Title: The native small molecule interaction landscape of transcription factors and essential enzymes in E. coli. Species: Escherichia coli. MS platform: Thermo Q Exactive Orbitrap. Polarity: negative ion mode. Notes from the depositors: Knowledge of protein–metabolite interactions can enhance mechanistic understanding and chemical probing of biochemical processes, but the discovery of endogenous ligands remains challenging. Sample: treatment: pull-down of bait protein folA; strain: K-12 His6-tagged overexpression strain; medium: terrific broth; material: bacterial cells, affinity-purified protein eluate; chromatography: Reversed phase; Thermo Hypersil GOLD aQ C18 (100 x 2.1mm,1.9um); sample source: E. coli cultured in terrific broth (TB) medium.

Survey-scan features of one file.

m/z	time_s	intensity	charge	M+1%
228.965	445	3.6e5	-	-
135.893	445	3.4e5	-	-
178.843	445	3.1e5	-	-
381.337	445	2.2e5	-	-
301.005	445	1.7e5	-	-
294.830	445	1.5e5	-	-
267.232	446	2.3e5	-	-
255.232	448	1.3e8	1	17
261.066	448	2.7e5	-	-
301.238	448	2.6e5	-	-
221.103	448	1.4e5	-	-
313.274	449	1.9e5	-	-
297.243	450	2.9e5	1	20
196.983	451	3.9e6	1	4
353.200	451	9.2e5	-	-
374.244	451	3.3e5	-	-
218.985	452	1.2e6	-	-
385.178	452	9.6e5	-	-
156.012	452	7.7e5	-	-
356.000	452	6.1e5	-	-
355.167	452	5.2e5	-	-
402.006	452	4.4e5	-	-
183.010	452	3.3e5	-	-
399.990	452	2.0e5	-	-
136.006	452	2.0e5	-	-
281.248	453	6.6e6	1	20
293.179	453	6.6e6	1	14
421.226	453	3.4e5	-	-
768.491	453	3.3e5	1	45
325.184	455	4.5e7	1	20
269.248	455	3.6e6	1	21
134.893	455	3.1e6	-	-
788.975	455	2.1e6	1	16
136.890	455	9.5e5	-	-
425.109	455	9.4e5	1	29
323.189	455	8.4e5	-	-
163.060	455	6.4e5	-	-
279.123	455	6.3e5	-	-
397.226	455	4.9e5	-	-
180.841	455	3.4e5	-	-
359.262	455	2.1e5	1	19
133.065	455	1.8e5	-	-
731.477	455	1.8e5	1	62
132.899	455	1.6e5	-	-
468.243	455	1.4e5	-	-
441.251	456	3.4e5	-	-
299.259	456	2.5e5	-	-
459.202	456	1.8e5	-	-
193.071	457	2.9e5	-	-
485.278	458	7.2e5	1	26
529.304	459	6.7e5	-	-
573.331	459	4.0e5	-	-
339.199	461	8.1e6	1	21
135.044	461	2.1e6	1	7
367.215	461	5.5e5	-	-
617.357	461	2.8e5	-	-
347.243	462	8.7e5	1	20
389.254	462	5.1e5	-	-
307.195	463	4.0e6	1	17
125.899	463	2.0e5	-	-
411.241	464	2.9e5	-	-
337.205	465	5.9e6	1	18
267.091	465	1.8e6	-	-
413.196	465	1.2e6	1	26
251.059	465	4.8e5	-	-
295.264	465	3.5e5	-	-
268.090	465	2.2e5	-	-
269.087	465	2.0e5	-	-
459.202	465	1.4e5	-	-
455.267	467	1.6e5	-	-
669.296	467	1.5e5	-	-
417.249	468	2.0e5	1	31
473.282	469	5.3e5	-	-
423.384	469	3.2e5	-	-
283.264	470	1.0e8	1	20
381.231	470	4.2e6	1	19
353.215	470	2.2e5	-	-
321.210	472	1.4e6	1	19
313.078	472	6.7e5	-	-
425.257	474	1.7e6	1	21
351.221	475	1.9e6	1	18
469.283	476	1.2e6	1	22
513.309	477	6.1e5	-	-
335.226	477	1.6e5	-	-
557.336	478	4.5e5	-	-
564.343	478	3.2e5	-	-
601.362	478	2.6e5	-	-
395.247	480	1.7e6	1	20
297.279	482	2.4e5	-	-
439.273	483	1.1e6	-	-
365.236	483	6.3e5	-	-
483.299	485	7.3e5	-	-
369.300	485	1.5e5	-	-
527.325	486	5.2e5	-	-
571.351	487	3.1e5	-	-
409.262	488	3.8e5	-	-
311.295	493	1.7e6	1	22
295.122	493	4.0e5	-	-
364.270	493	4.0e5	1	19
375.275	494	5.2e5	-	-
465.430	494	3.1e5	1	39
389.218	494	1.9e5	-	-
207.138	494	1.4e5	-	-
193.071	500	1.5e6	-	-
165.040	500	1.2e6	-	-
267.091	500	1.1e6	-	-
149.008	500	3.8e5	-	-
251.059	500	3.4e5	-	-
268.090	500	1.5e5	-	-
385.259	501	2.4e5	-	-
327.236	501	1.7e5	-	-
397.332	502	3.7e5	-	-
345.283	502	3.3e5	-	-
329.288	503	1.3e7	1	20
357.283	503	3.6e5	1	22
1205.732	503	3.6e5	-	-
1249.758	503	2.0e5	-	-
205.159	505	5.9e6	1	15
941.575	505	2.5e6	1	52
897.549	505	2.4e6	1	52
853.523	505	2.2e6	1	56
985.601	505	2.1e6	1	60
1029.628	505	1.6e6	1	61
809.497	505	1.6e6	1	50
1073.653	505	1.1e6	1	68
765.470	505	8.9e5	1	43
1117.680	505	7.9e5	1	66
1161.706	505	5.4e5	1	72
721.444	505	4.0e5	-	-
297.047	505	3.2e5	-	-
325.311	505	1.5e5	-	-
327.308	506	1.3e7	1	21
301.165	506	1.8e5	-	-
401.327	507	1.8e5	-	-
343.303	507	1.3e5	-	-
955.591	508	3.5e5	1	50
911.565	508	3.3e5	1	48
867.539	508	3.1e5	-	-
999.617	508	2.7e5	1	66
1043.643	508	2.2e5	1	56
1087.670	508	1.7e5	1	56
823.512	509	2.2e5	-	-
387.275	512	1.9e6	1	26
449.221	512	2.2e5	-	-
330.255	512	1.6e5	-	-
219.175	513	1.3e6	1	16
391.234	513	4.5e5	1	31
168.998	514	1.3e6	-	-
329.251	515	8.6e5	-	-
327.272	515	3.9e5	-	-
343.267	515	3.3e5	-	-
447.242	515	2.3e5	-	-
135.893	515	1.7e5	-	-
405.286	516	3.1e7	1	27
331.267	516	6.1e6	1	20
407.265	516	1.7e6	1	24
403.306	516	1.7e6	-	-
403.270	516	7.7e5	1	29
172.957	516	7.6e5	-	-
154.946	516	5.7e5	-	-
169.031	516	5.3e5	-	-
226.986	516	3.7e5	-	-
152.967	516	2.8e5	-	-
419.265	516	2.6e5	1	31
432.296	516	2.4e5	1	36
303.236	516	1.5e5	-	-
169.998	516	1.5e5	-	-
390.257	516	1.4e5	-	-
339.326	517	9.3e5	1	21
467.285	517	1.9e5	-	-
470.260	517	1.5e5	-	-
108.995	517	1.5e5	-	-
401.291	517	1.4e5	-	-
425.363	521	2.1e5	-	-
507.477	522	3.3e5	-	-
466.254	522	2.8e5	-	-
321.192	524	3.0e5	-	-
155.001	524	1.4e5	-	-
367.197	526	3.3e5	-	-
465.270	526	3.2e5	-	-
433.316	526	2.7e5	-	-
437.239	526	2.3e5	-	-
462.295	526	1.7e5	-	-
465.252	527	9.2e5	-	-
483.262	527	5.2e5	-	-
404.309	527	4.6e5	-	-
449.294	527	3.4e5	-	-
443.242	527	3.2e5	-	-
467.231	527	1.8e5	-	-
167.019	529	9.8e5	-	-
461.294	529	4.5e5	-	-
481.283	529	2.5e5	-	-
385.296	529	2.0e5	-	-
175.060	529	2.0e5	-	-
409.244	529	1.6e5	-	-
168.019	529	1.4e5	-	-
477.325	530	6.2e5	1	37
523.239	530	1.8e5	-	-
463.238	530	1.8e5	-	-
717.570	530	1.6e5	-	-
